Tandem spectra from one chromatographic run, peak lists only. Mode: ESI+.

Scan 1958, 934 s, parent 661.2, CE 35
m/z (Th)	Height (%)
207.2	12
236.2	12
264.0	100
265.1	13
339.2	14
393.1	31
468.1	20
531.1	51
585.2	56
586.3	20

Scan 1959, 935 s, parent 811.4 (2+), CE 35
m/z (Th)	Height (%)
665.8	10
666.5	10
680.1	61
722.6	14
736.7	100
737.7	22
788.2	20
1065.5	9
1164.6	20
1165.6	14

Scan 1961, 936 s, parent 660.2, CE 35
m/z (Th)	Height (%)
236.1	11
264.1	100
265.2	11
339.1	12
393.1	33
468.1	21
531.1	42
532.1	9
585.2	49
586.2	19

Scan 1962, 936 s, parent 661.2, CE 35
m/z (Th)	Height (%)
207.1	9
264.1	100
265.2	13
339.0	10
393.0	33
468.2	19
531.1	41
532.1	10
585.3	45
586.2	15

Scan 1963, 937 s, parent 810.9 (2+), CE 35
m/z (Th)	Height (%)
665.8	10
666.6	11
680.1	63
736.6	100
737.6	14
787.8	11
788.6	10
1164.6	22
1165.6	12
1221.6	12

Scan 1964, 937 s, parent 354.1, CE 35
m/z (Th)	Height (%)
162.1	100
163.2	7

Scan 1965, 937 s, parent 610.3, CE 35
m/z (Th)	Height (%)
195.1	16
365.3	13
368.3	13
397.3	93
398.3	23
436.1	14
448.3	100
449.3	21
577.3	24
578.4	10

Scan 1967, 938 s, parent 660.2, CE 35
m/z (Th)	Height (%)
236.1	8
264.1	100
265.2	12
339.0	10
393.1	29
468.1	17
531.1	40
532.2	8
585.1	44
586.2	10

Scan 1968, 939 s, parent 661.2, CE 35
m/z (Th)	Height (%)
236.1	8
264.1	100
265.2	13
339.1	8
393.1	35
468.2	16
531.1	43
532.1	10
585.3	46
586.2	13

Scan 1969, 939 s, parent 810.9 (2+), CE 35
m/z (Th)	Height (%)
666.1	11
679.8	34
680.6	32
722.7	17
736.6	100
737.6	21
788.0	12
788.8	11
1164.6	15
1165.5	13

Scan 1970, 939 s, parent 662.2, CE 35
m/z (Th)	Height (%)
236.1	9
264.1	100
265.1	18
339.1	10
393.0	33
468.1	18
531.1	52
532.1	16
585.3	46
586.2	17

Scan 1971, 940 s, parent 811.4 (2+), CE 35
m/z (Th)	Height (%)
666.1	20
680.1	62
681.0	12
722.7	16
736.6	100
737.5	20
788.2	20
1065.6	8
1164.6	18
1165.5	11

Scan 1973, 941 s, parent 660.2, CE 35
m/z (Th)	Height (%)
236.0	11
264.1	100
265.1	11
339.1	10
393.1	26
468.1	17
531.1	45
532.1	8
585.3	57
586.2	14

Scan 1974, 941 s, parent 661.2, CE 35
m/z (Th)	Height (%)
236.2	10
264.0	100
265.1	13
339.1	9
393.1	30
468.1	19
531.1	46
532.1	14
585.2	49
586.2	16

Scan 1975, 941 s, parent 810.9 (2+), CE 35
m/z (Th)	Height (%)
666.1	24
680.1	88
681.1	14
722.7	29
736.5	100
737.3	87
788.1	26
1164.6	25
1165.6	19
1221.7	18

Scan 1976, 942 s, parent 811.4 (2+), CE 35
m/z (Th)	Height (%)
666.1	20
680.1	93
681.1	24
722.7	34
736.5	100
737.1	75
787.9	14
788.6	20
1164.6	25
1165.6	20

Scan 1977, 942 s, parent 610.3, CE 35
m/z (Th)	Height (%)
195.1	17
236.3	7
365.2	15
368.3	13
397.3	100
398.4	22
436.2	14
448.2	92
449.3	29
577.4	28

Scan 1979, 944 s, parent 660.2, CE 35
m/z (Th)	Height (%)
236.1	10
264.1	100
265.1	10
393.1	29
468.1	17
531.1	47
532.2	8
585.2	55
586.3	15
642.2	8

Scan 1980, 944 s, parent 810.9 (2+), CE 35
m/z (Th)	Height (%)
666.1	15
679.8	29
680.5	30
722.6	12
736.7	100
737.5	20
788.1	10
1164.6	15
1165.6	9
1221.6	10

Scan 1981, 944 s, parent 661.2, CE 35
m/z (Th)	Height (%)
264.1	100
265.1	14
339.2	10
393.2	35
468.1	17
531.1	55
532.2	11
585.2	48
586.3	14
643.2	10

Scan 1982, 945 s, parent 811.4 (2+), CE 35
m/z (Th)	Height (%)
666.6	11
680.2	56
681.1	12
722.7	17
736.7	100
737.6	20
788.2	17
1065.5	8
1164.6	16
1165.5	9

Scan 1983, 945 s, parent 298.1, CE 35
m/z (Th)	Height (%)
136.0	100
137.1	5
145.1	3
163.1	6

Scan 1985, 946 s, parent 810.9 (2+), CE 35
m/z (Th)	Height (%)
666.1	19
679.9	37
680.6	31
722.6	17
736.6	100
737.5	16
788.6	12
1065.5	12
1164.5	19
1165.6	12

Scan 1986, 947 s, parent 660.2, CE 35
m/z (Th)	Height (%)
236.2	11
264.0	100
265.2	9
339.1	14
393.2	23
428.1	9
468.2	19
531.1	46
532.0	10
585.2	52

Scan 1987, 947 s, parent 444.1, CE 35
m/z (Th)	Height (%)
252.2	75
253.1	11
270.2	28
271.2	5
398.3	100
399.3	21
426.2	30
427.4	7

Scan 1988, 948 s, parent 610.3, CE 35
m/z (Th)	Height (%)
195.1	14
365.3	12
368.2	13
397.2	100
398.3	23
436.2	13
448.3	89
449.3	21
577.3	20
578.3	9

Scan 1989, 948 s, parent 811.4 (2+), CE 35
m/z (Th)	Height (%)
665.9	11
679.8	25
680.5	34
722.7	16
736.6	100
737.7	16
788.2	16
793.6	12
1164.6	16
1165.6	11

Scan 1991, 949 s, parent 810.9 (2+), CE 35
m/z (Th)	Height (%)
666.6	15
680.1	58
680.9	9
722.6	20
736.6	100
737.5	22
788.1	17
1164.5	23
1165.6	13
1221.7	10

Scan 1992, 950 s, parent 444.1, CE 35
m/z (Th)	Height (%)
184.1	3
252.2	64
253.3	10
270.2	27
271.2	4
398.2	100
399.3	20
426.2	30
427.3	6

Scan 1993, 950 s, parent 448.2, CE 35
m/z (Th)	Height (%)
259.1	100
260.2	14
284.1	44
301.1	53
302.2	20
319.2	27
406.2	38
407.4	9
430.3	35
431.3	21

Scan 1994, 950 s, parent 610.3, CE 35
m/z (Th)	Height (%)
195.2	14
236.1	9
365.3	14
368.3	13
397.2	100
398.2	27
436.2	15
448.3	98
449.3	23
577.3	27

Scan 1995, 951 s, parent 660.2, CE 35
m/z (Th)	Height (%)
264.2	100
265.0	13
393.0	36
447.3	13
468.1	35
531.1	75
585.2	67
586.3	20
594.4	13
642.0	14

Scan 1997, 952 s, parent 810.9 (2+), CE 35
m/z (Th)	Height (%)
666.6	10
680.1	59
681.1	10
722.7	14
736.7	100
737.6	23
788.1	14
1065.6	9
1164.6	16
1165.6	10

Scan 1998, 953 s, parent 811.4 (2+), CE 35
m/z (Th)	Height (%)
665.8	12
666.6	9
680.1	63
681.0	9
722.7	19
736.7	100
737.6	27
788.2	14
1164.6	20
1165.6	13

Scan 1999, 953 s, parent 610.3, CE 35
m/z (Th)	Height (%)
195.2	12
365.3	13
368.2	14
397.2	100
398.3	22
436.2	14
448.3	80
449.3	27
577.3	28
578.4	10

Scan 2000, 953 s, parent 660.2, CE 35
m/z (Th)	Height (%)
207.1	15
264.1	100
393.1	31
467.6	13
468.3	14
531.1	30
585.3	41
586.3	14
594.9	16
621.6	16

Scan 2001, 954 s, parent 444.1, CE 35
m/z (Th)	Height (%)
252.3	67
253.3	8
270.3	24
271.3	5
398.2	100
399.2	17
423.2	2
426.2	22
427.3	9

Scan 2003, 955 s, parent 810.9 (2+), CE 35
m/z (Th)	Height (%)
666.6	10
680.1	49
681.0	11
736.6	100
737.7	16
788.3	12
793.7	8
1065.5	8
1164.6	15
1165.7	10

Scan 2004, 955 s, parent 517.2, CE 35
m/z (Th)	Height (%)
163.1	100
324.9	56
340.4	7
354.9	9
468.3	6
486.3	4
498.3	4
499.3	19
500.4	11
501.4	5

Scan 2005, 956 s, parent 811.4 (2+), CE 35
m/z (Th)	Height (%)
666.1	18
680.0	50
681.1	10
723.1	10
736.6	100
737.7	17
788.2	14
1065.5	8
1164.5	17
1165.6	12

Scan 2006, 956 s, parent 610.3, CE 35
m/z (Th)	Height (%)
195.1	13
236.2	10
365.2	13
368.3	10
397.3	98
398.3	22
436.2	11
448.3	100
449.3	25
577.3	27

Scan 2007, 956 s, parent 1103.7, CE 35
m/z (Th)	Height (%)
607.3	13
647.4	20
665.4	100
666.4	51
667.4	12
1043.4	32
1044.6	21
1045.5	10
1083.6	24
1084.7	15

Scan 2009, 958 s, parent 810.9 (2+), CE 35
m/z (Th)	Height (%)
666.1	27
679.9	61
680.6	65
722.7	22
736.4	94
737.1	100
787.9	17
788.6	17
1164.5	31
1165.6	19

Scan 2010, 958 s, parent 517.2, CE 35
m/z (Th)	Height (%)
163.1	100
324.9	52
340.4	4
355.0	14
444.4	4
471.3	2
480.9	3
498.4	2
499.3	12
500.3	4

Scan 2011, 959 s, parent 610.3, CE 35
m/z (Th)	Height (%)
195.1	15
365.4	13
368.2	9
396.6	12
397.3	97
398.3	24
436.3	14
448.3	100
449.3	24
577.4	24

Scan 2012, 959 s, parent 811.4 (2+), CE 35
m/z (Th)	Height (%)
666.1	12
680.1	51
681.0	12
722.7	17
736.7	100
737.7	15
788.1	15
1164.6	16
1165.6	9
1221.6	7

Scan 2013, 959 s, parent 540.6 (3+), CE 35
m/z (Th)	Height (%)
491.4	11
497.7	4
509.8	7
526.0	3
582.9	2
680.1	4
681.4	2
736.6	100
737.5	20

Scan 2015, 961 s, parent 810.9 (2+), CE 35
m/z (Th)	Height (%)
666.2	14
680.1	57
722.6	16
736.7	100
737.6	20
788.1	13
793.2	8
1164.6	17
1165.6	11
1221.7	7

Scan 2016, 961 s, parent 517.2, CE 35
m/z (Th)	Height (%)
163.0	100
324.9	56
355.1	15
444.5	3
480.7	5
481.4	3
495.8	4
499.0	27
499.8	5
500.4	3

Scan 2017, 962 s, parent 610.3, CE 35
m/z (Th)	Height (%)
195.1	17
365.3	14
368.3	9
397.2	100
398.4	24
436.2	12
448.3	93
449.3	22
577.3	21
578.3	8

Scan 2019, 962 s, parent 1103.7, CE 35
m/z (Th)	Height (%)
485.3	13
486.4	12
647.3	19
665.3	100
666.4	30
892.6	10
1043.5	30
1044.5	16
1083.6	21
1084.8	13

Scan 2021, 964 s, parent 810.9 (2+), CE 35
m/z (Th)	Height (%)
666.1	29
680.1	100
681.1	20
722.7	33
736.4	90
737.1	78
787.9	16
788.6	17
1164.6	31
1165.6	18

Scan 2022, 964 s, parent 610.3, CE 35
m/z (Th)	Height (%)
195.2	13
236.3	8
365.2	12
368.2	9
397.2	100
398.3	23
436.2	18
448.3	91
449.3	24
577.3	24

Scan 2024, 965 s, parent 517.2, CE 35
m/z (Th)	Height (%)
163.1	77
325.0	41
435.4	50
444.4	100
463.1	43
471.4	48
481.2	53
498.3	31
499.1	85
500.2	45

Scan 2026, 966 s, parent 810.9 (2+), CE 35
m/z (Th)	Height (%)
665.9	13
666.6	13
680.0	61
681.1	14
722.7	16
736.6	100
737.6	19
788.2	19
1164.6	21
1165.7	13

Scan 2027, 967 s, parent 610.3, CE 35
m/z (Th)	Height (%)
195.1	15
236.2	8
365.3	11
368.3	9
397.3	100
398.3	24
436.0	13
448.2	92
449.2	21
577.4	20

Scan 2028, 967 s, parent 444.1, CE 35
m/z (Th)	Height (%)
252.2	60
253.2	10
270.2	30
271.3	5
398.3	100
399.3	21
426.2	26
427.4	6

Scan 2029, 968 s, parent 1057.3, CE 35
m/z (Th)	Height (%)
409.1	4
481.0	8
631.3	5
673.1	24
674.1	4
847.2	10
865.1	100
866.2	20
890.2	4
1012.8	4

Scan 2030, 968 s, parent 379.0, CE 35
m/z (Th)	Height (%)
310.0	100
311.1	12
312.1	28

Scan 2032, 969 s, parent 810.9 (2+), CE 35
m/z (Th)	Height (%)
665.8	11
666.5	16
680.1	69
722.3	11
723.1	11
736.6	100
737.7	19
788.1	22
1164.6	20
1165.7	16

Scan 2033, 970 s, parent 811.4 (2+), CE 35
m/z (Th)	Height (%)
666.1	28
679.8	51
680.4	46
722.7	26
736.4	78
737.1	100
788.1	32
1164.6	30
1165.6	18
1221.6	12

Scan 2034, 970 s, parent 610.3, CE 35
m/z (Th)	Height (%)
195.1	17
365.1	13
368.2	12
397.2	100
398.3	21
436.2	13
448.3	99
449.2	23
577.3	25
578.3	8

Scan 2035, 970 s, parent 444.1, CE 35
m/z (Th)	Height (%)
184.1	2
252.1	62
253.2	8
270.1	28
271.2	5
398.2	100
399.3	21
426.2	32
427.3	8

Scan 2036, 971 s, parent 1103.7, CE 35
m/z (Th)	Height (%)
485.5	12
486.4	12
647.3	21
648.4	11
665.3	100
666.3	27
892.4	13
1043.4	40
1044.6	22
1083.6	18

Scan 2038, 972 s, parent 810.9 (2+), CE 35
m/z (Th)	Height (%)
665.9	19
680.1	86
681.1	24
722.7	25
736.4	100
737.1	81
788.0	24
1065.5	16
1164.6	35
1165.5	19

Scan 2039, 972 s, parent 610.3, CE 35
m/z (Th)	Height (%)
195.2	13
365.3	15
368.2	9
397.3	97
398.2	24
436.3	13
448.3	100
449.3	23
577.3	27
578.3	10

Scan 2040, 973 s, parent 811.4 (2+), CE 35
m/z (Th)	Height (%)
666.1	16
680.0	63
722.7	15
736.6	100
737.6	21
787.9	16
1065.6	11
1164.5	19
1165.6	12
1221.6	11

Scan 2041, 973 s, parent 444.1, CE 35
m/z (Th)	Height (%)
252.2	70
253.1	8
270.2	35
271.2	4
398.2	100
399.3	31
426.2	43
427.2	8

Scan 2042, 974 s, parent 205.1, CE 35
m/z (Th)	Height (%)
188.2	100
189.1	11

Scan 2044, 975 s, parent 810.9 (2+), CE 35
m/z (Th)	Height (%)
666.6	13
680.1	67
722.4	10
723.1	11
736.6	100
737.6	20
788.2	16
1065.6	10
1164.6	18
1165.6	10

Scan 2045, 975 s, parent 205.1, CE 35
m/z (Th)	Height (%)
188.1	100
189.1	11

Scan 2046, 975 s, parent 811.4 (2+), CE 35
m/z (Th)	Height (%)
666.1	18
680.1	57
681.1	16
722.6	14
736.6	100
737.6	21
787.9	9
788.7	12
1164.5	16
1165.6	12

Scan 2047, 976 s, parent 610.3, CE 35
m/z (Th)	Height (%)
195.1	15
365.4	13
368.3	10
397.2	100
398.3	26
436.3	11
448.3	89
449.3	22
577.3	26
578.3	8

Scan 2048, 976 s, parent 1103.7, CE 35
m/z (Th)	Height (%)
485.3	15
486.5	13
647.4	17
665.4	100
666.4	39
667.3	14
1043.5	34
1044.6	25
1083.6	15
1084.7	16

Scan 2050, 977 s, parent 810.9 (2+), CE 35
m/z (Th)	Height (%)
666.1	26
680.1	89
681.0	24
722.6	24
736.4	85
737.2	100
788.6	15
1065.6	15
1164.6	27
1165.6	15

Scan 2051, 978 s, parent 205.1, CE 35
m/z (Th)	Height (%)
188.1	100
189.2	11

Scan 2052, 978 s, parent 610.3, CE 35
m/z (Th)	Height (%)
195.1	14
236.1	11
365.3	12
368.2	11
397.3	100
398.3	24
436.3	8
448.3	94
449.3	23
577.3	22

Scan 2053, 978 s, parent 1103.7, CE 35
m/z (Th)	Height (%)
485.4	13
607.4	15
647.4	32
665.3	100
666.3	44
892.4	13
1043.4	34
1044.6	25
1083.6	22
1084.6	13

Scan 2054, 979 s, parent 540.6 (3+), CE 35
m/z (Th)	Height (%)
475.1	3
491.3	11
492.0	2
497.7	3
509.9	6
525.7	3
582.9	3
680.2	8
736.6	100
737.6	18

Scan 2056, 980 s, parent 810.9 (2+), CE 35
m/z (Th)	Height (%)
665.9	8
680.1	54
681.1	10
722.7	15
736.6	100
737.6	18
788.2	13
1065.5	7
1164.6	17
1165.7	10

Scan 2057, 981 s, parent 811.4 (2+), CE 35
m/z (Th)	Height (%)
666.1	29
680.1	100
681.2	21
722.7	27
736.4	92
737.1	92
788.7	15
1065.5	14
1164.6	29
1165.6	17

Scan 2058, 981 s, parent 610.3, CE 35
m/z (Th)	Height (%)
195.1	12
236.3	7
365.3	10
368.2	11
397.3	87
398.4	24
436.3	12
448.3	100
449.3	23
577.3	23

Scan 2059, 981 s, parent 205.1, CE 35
m/z (Th)	Height (%)
188.1	100
189.1	10

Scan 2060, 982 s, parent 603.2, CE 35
m/z (Th)	Height (%)
295.1	6
323.1	100
324.2	17
409.2	13
411.3	14
412.3	4
557.3	12
585.3	36
586.3	35
587.3	7

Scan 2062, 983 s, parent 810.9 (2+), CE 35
m/z (Th)	Height (%)
665.8	13
666.6	12
680.1	56
681.1	11
722.6	21
736.6	100
737.6	19
788.2	17
1065.6	10
1164.6	20

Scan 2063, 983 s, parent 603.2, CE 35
m/z (Th)	Height (%)
295.2	6
323.1	100
324.2	17
409.2	8
411.3	15
497.2	4
557.3	11
585.2	38
586.3	30
587.4	6

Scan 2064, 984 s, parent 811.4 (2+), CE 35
m/z (Th)	Height (%)
665.9	8
666.6	9
679.8	31
680.6	38
736.7	100
737.6	23
788.1	16
793.2	10
1164.6	19
1165.6	10

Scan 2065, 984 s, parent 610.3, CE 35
m/z (Th)	Height (%)
195.2	13
236.2	10
365.2	13
368.3	9
397.2	98
398.2	24
436.2	13
448.3	100
449.3	20
577.4	24

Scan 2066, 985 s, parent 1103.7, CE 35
m/z (Th)	Height (%)
486.3	12
647.4	21
648.3	13
665.3	100
666.3	33
892.5	17
1043.4	21
1044.5	19
1083.7	29
1084.7	16

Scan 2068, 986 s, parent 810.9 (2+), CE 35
m/z (Th)	Height (%)
666.1	15
680.1	57
681.1	13
722.7	18
736.6	100
737.6	19
788.2	17
1164.6	22
1165.6	9
1221.6	8

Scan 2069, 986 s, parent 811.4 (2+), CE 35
m/z (Th)	Height (%)
666.1	26
680.1	87
681.2	15
722.7	26
736.4	100
737.1	89
788.2	26
1065.5	13
1164.6	30
1165.6	17

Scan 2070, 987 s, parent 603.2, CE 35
m/z (Th)	Height (%)
295.2	6
323.1	100
324.3	16
409.3	6
411.4	12
497.1	6
557.4	10
585.2	38
586.3	29
587.3	6

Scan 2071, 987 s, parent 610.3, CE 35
m/z (Th)	Height (%)
195.1	16
236.2	9
365.3	13
368.2	10
397.3	83
398.3	23
436.3	13
448.2	100
449.3	21
577.3	25

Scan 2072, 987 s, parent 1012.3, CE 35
m/z (Th)	Height (%)
297.2	48
353.2	25
626.0	61
627.2	27
691.1	100
717.2	51
745.1	75
820.2	41
883.0	33
937.4	34

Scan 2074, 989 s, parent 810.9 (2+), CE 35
m/z (Th)	Height (%)
666.1	16
680.1	64
681.2	12
722.7	18
736.7	100
737.6	21
788.1	16
1065.6	10
1164.6	19
1165.6	11

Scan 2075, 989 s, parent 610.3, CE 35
m/z (Th)	Height (%)
195.2	17
365.2	14
368.2	10
397.3	100
398.3	20
436.2	16
448.3	88
449.3	24
577.3	23
578.4	8

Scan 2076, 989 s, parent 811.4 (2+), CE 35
m/z (Th)	Height (%)
666.2	16
680.1	58
681.1	11
722.7	19
736.6	100
737.6	18
788.0	16
1065.5	8
1164.5	17
1165.6	10

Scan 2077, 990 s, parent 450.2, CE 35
m/z (Th)	Height (%)
160.9	16
235.1	14
252.3	13
253.0	31
257.1	29
270.9	100
275.2	10
325.0	100
403.2	23
433.3	11

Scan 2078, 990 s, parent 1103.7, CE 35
m/z (Th)	Height (%)
485.3	13
486.4	13
607.4	15
647.3	19
665.3	100
666.4	50
892.4	13
1043.5	43
1044.5	25
1083.7	22

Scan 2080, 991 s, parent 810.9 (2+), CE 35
m/z (Th)	Height (%)
666.1	34
679.8	52
680.5	58
722.6	25
736.4	100
737.1	96
788.1	19
1065.5	17
1164.6	30
1165.7	18

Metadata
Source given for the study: Solanum melongena
Mass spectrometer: LTQ-FT (Thermo Fisher Scientific)
Sample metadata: organism: Solanum melongena; tissue: flesh of fruit; cultivar: Senryounigou
Study: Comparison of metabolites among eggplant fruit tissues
